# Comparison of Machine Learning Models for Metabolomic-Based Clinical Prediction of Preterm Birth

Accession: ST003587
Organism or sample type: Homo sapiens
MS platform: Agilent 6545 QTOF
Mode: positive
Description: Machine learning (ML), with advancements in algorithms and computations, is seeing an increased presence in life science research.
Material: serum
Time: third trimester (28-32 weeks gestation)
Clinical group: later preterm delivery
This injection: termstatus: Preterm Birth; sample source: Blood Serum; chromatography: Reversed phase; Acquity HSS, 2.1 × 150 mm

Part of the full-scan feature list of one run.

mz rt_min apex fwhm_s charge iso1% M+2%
379.193 3.67 4.0e4 3 1 10 1
234.110 3.67 4.3e3 3 1 14 -
277.152 3.69 1.4e5 3 1 9 1
256.191 3.69 1.5e4 3 1 12 -
255.170 3.69 7.2e3 3 - - -
305.157 3.71 5.6e4 3 1 8 -
213.110 3.71 1.8e4 3 1 7 -
195.099 3.71 5.9e3 3 1 8 -
231.120 3.72 7.4e3 3 1 8 -
141.091 3.73 3.9e4 3 1 6 -
101.531 3.73 1.0e4 4 - - -
123.081 3.73 7.1e3 3 1 9 -
95.086 3.73 6.4e3 3 1 7 -
200.164 3.73 5.2e3 3 1 13 -
374.204 3.76 4.1e4 3 1 13 1
261.121 3.77 1.0e5 3 1 9 1
319.136 3.77 1.7e4 3 1 8 2
233.126 3.78 1.0e4 3 1 9 -
343.031 3.78 9.4e3 3 1 6 -
225.110 3.79 8.9e3 10 1 11 -
227.089 3.79 3.2e4 7 - - -
545.293 3.81 7.5e3 6 1 22 4
178.084 3.81 4.4e3 3 - - -
430.230 3.82 8.3e3 8 1 19 4
205.084 3.82 5.2e3 3 1 12 -
527.283 3.82 4.5e4 6 1 20 -
453.245 3.82 1.2e4 3 2 36 -
196.041 3.82 6.0e3 3 1 8 5
271.115 3.83 1.1e4 4 1 9 -
179.068 3.83 8.0e3 3 1 6 -
229.104 3.83 6.5e3 4 1 8 -
130.159 3.83 8.7e4 3 1 5 -
247.144 3.84 2.0e4 3 1 10 -
239.089 3.84 1.2e4 4 1 8 -
269.126 3.84 7.0e3 3 1 15 -
333.115 3.85 2.9e4 3 1 8 2
209.079 3.85 2.3e4 3 1 6 -
211.094 3.85 1.6e4 4 1 7 -
246.170 3.85 5.1e3 3 - - -
275.146 3.85 1.3e4 4 1 9 -
202.180 3.88 8.0e4 3 1 7 1
253.154 3.89 6.2e3 4 1 12 -
212.128 3.89 1.6e4 5 1 10 -
233.126 3.91 4.8e3 4 - - -
201.110 3.92 3.1e4 3 1 5 -
171.113 3.93 7.2e3 3 1 8 -
316.212 3.93 2.5e5 3 1 12 1
374.204 3.93 8.2e3 3 1 15 -
234.111 3.94 4.6e5 7 1 10 1
349.183 3.95 1.1e5 3 1 10 1
122.060 3.95 6.3e3 3 1 7 -
239.126 3.95 5.5e3 4 1 12 -
277.152 3.95 3.3e4 3 1 10 1
291.167 3.98 9.2e3 3 1 13 -
261.121 3.98 8.9e4 3 1 8 1
217.097 3.98 1.4e4 3 1 12 -
223.094 3.98 1.4e4 6 1 9 -
515.283 3.98 5.4e3 6 1 22 -
144.081 3.98 5.3e3 3 1 14 -
195.089 4.00 2.8e5 3 1 7 -
656.361 4.00 7.6e3 10 1 27 -
363.162 4.02 3.0e4 3 1 10 2
154.123 4.03 3.9e4 3 1 7 -
638.352 4.03 3.5e4 11 1 25 -
245.136 4.03 1.3e4 4 1 8 -
197.079 4.04 1.4e4 3 1 7 -
275.146 4.04 2.4e4 3 1 8 -
156.081 4.04 7.9e3 4 - - -
272.186 4.06 2.1e5 3 1 10 1
485.273 4.06 3.8e4 3 1 17 2
242.175 4.06 2.4e4 3 1 10 -
182.079 4.08 1.2e4 5 - - -
299.146 4.09 1.1e4 5 1 11 -
211.094 4.09 7.1e3 10 - - -
366.237 4.09 5.0e3 3 1 15 -
388.220 4.09 9.9e4 3 1 14 -
377.141 4.09 6.2e4 3 1 9 1
213.110 4.10 2.3e5 5 1 7 -
171.100 4.10 2.4e4 4 1 5 -
319.172 4.11 6.9e3 4 1 12 -
317.206 4.11 1.8e4 3 1 11 2
541.298 4.11 7.4e3 17 1 22 -
265.121 4.13 7.4e3 5 1 10 -
195.098 4.13 6.4e3 4 - - -
216.129 4.13 2.7e4 3 1 8 -
202.084 4.14 4.5e3 3 1 11 -
344.194 4.14 6.4e3 7 - - -
186.068 4.14 5.1e3 3 1 11 35
393.209 4.15 1.6e5 3 1 12 1
245.185 4.16 6.6e3 3 1 11 -
388.221 4.17 2.2e5 3 1 16 1
366.238 4.17 9.6e3 3 1 17 -
287.100 4.18 6.0e3 3 1 12 -
202.047 4.18 6.1e3 3 1 9 -
105.033 4.19 1.5e4 3 1 5 -
180.065 4.19 9.8e3 3 1 8 -
767.430 4.19 7.6e3 9 1 31 7
749.420 4.19 2.8e4 11 1 33 -
160.134 4.19 5.5e3 3 1 10 -
215.126 4.21 8.6e5 6 1 8 1
407.188 4.22 3.2e4 3 1 10 2
596.341 4.22 2.1e4 4 1 23 -
239.125 4.23 1.6e4 3 1 9 -
269.135 4.23 5.9e3 3 1 11 -
402.235 4.24 7.7e3 4 1 17 -
277.096 4.25 1.8e4 6 1 8 -
116.049 4.25 8.0e3 6 - - -
652.367 4.26 6.7e3 15 1 30 9
223.144 4.27 1.1e4 3 1 11 -
289.161 4.29 1.6e4 5 1 8 -
186.149 4.29 5.8e3 3 1 11 -
319.172 4.29 7.4e4 3 1 8 1
421.167 4.30 3.2e4 3 1 11 2
256.190 4.30 5.7e3 4 1 12 -
234.110 4.31 2.7e4 3 1 9 -
596.341 4.31 2.6e4 4 1 24 4
237.110 4.31 1.5e4 8 1 10 -
211.094 4.31 4.8e3 6 1 10 -
437.235 4.32 1.2e5 3 1 13 2
432.279 4.32 4.6e3 3 1 20 -
174.068 4.34 1.4e4 3 1 9 28
196.050 4.34 5.2e3 3 1 6 29
860.488 4.34 1.7e4 11 1 40 10
156.081 4.35 1.3e4 4 1 15 -
251.125 4.35 4.6e3 4 1 11 -
196.095 4.36 5.6e3 4 1 8 -
763.435 4.36 5.4e3 16 - - -
451.214 4.39 2.1e4 3 1 12 2
499.289 4.40 1.1e5 10 1 22 2
402.235 4.42 9.6e3 3 1 17 -
111.117 4.43 5.5e3 3 1 8 -
749.383 4.45 5.3e4 3 1 29 4
707.409 4.45 2.2e4 6 1 29 6
971.556 4.45 1.1e4 10 1 41 14
275.136 4.45 9.0e3 3 1 13 3
481.262 4.47 8.2e4 3 1 14 2
465.193 4.47 1.5e4 3 1 12 2
455.262 4.47 6.4e3 5 - - -
245.135 4.49 1.0e4 3 1 8 -
363.199 4.50 1.1e5 3 1 10 1
197.079 4.50 4.2e4 3 1 5 -
333.188 4.50 1.2e4 5 1 11 -
358.242 4.50 6.5e3 3 1 11 -
279.170 4.51 4.5e4 5 1 11 1
818.477 4.52 1.2e4 8 1 37 8
199.094 4.54 4.6e4 6 1 5 -
513.303 4.54 8.8e3 10 1 22 -
495.240 4.55 9.7e3 3 1 17 -
259.151 4.55 6.4e3 10 1 11 -
235.094 4.56 1.7e4 7 1 9 -
248.126 4.56 6.8e3 3 1 11 -
386.204 4.57 4.8e3 4 1 16 -
610.358 4.57 1.7e5 4 1 28 3
211.094 4.58 4.9e3 4 - - -
566.330 4.59 4.6e3 10 1 37 -
239.125 4.59 1.2e4 4 1 9 -
257.136 4.59 8.0e3 3 1 11 -
525.288 4.60 4.0e4 3 1 15 3
177.100 4.62 2.9e5 3 1 6 -
155.118 4.62 1.3e4 3 1 8 -
509.219 4.62 5.1e3 3 1 16 -
225.073 4.64 4.8e3 3 1 12 -
255.120 4.64 1.1e4 3 1 11 -
929.545 4.64 5.3e3 12 - - -
195.099 4.67 1.2e4 4 - - -
407.225 4.67 9.5e4 3 1 12 1
402.269 4.67 6.2e3 3 1 15 -
183.063 4.68 4.8e3 3 1 8 -
377.214 4.68 8.3e3 5 1 13 -
721.426 4.70 8.3e4 12 1 34 5
269.099 4.71 1.9e4 3 1 7 -
257.136 4.71 1.9e4 3 1 8 -
267.120 4.71 5.5e3 3 1 12 -
386.204 4.72 5.5e3 3 1 15 -
569.314 4.72 1.5e4 3 1 17 4
313.155 4.73 6.0e5 3 1 18 1
120.081 4.73 2.0e4 3 - - -
256.191 4.73 8.7e3 3 1 15 -
335.136 4.73 6.8e3 3 1 14 -
303.177 4.74 1.0e4 8 1 10 -
624.371 4.74 9.0e3 11 1 26 7
832.494 4.76 4.8e4 11 1 38 -
735.439 4.77 7.0e3 15 1 33 -
126.091 4.79 4.7e3 3 - - -
253.104 4.80 4.6e3 4 1 11 -
269.136 4.81 7.3e3 5 1 12 -
139.076 4.81 6.4e3 3 1 7 -
451.251 4.83 5.7e4 3 1 12 2
613.339 4.83 4.3e3 3 1 22 -
421.240 4.84 4.6e3 5 1 15 -
241.104 4.84 2.3e4 3 1 8 -
943.561 4.85 2.4e4 14 1 47 -
225.073 4.86 1.0e4 4 1 9 -
194.115 4.86 5.1e3 7 1 11 -
116.107 4.87 2.0e4 3 1 5 -
233.078 4.92 6.6e3 3 1 10 -
347.203 4.92 1.2e4 7 1 12 -
495.277 4.96 2.5e4 3 1 14 -
191.068 4.96 9.4e3 4 1 8 -
213.146 4.99 2.4e4 3 1 8 -
